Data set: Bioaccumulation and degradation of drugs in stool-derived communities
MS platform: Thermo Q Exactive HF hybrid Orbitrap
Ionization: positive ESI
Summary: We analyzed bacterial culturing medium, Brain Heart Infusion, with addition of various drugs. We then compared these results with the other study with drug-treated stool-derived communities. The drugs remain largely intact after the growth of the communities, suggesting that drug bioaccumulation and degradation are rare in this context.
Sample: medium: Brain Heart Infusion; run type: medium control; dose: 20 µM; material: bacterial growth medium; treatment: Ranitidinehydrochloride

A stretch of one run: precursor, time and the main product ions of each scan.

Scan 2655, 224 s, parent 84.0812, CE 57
- mz[56.0500]=319
- mz[68.0641]=37
- mz[84.0812]=1000

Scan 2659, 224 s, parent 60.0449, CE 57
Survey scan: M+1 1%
- mz[60.0450]=1000
- mz[60.0813]=26

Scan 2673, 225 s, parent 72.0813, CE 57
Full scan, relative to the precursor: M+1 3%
- mz[53.0393]=70
- mz[55.0548]=1000
- mz[56.0501]=117
- mz[57.0579]=476
- mz[72.0813]=762

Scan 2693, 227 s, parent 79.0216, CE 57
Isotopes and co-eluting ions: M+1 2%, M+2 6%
- mz[61.0112]=232
- mz[62.0191]=74
- mz[62.9905]=37
- mz[63.9983]=1000
- mz[79.0217]=967

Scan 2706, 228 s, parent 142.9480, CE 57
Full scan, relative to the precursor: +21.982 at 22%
- mz[105.2419]=1000
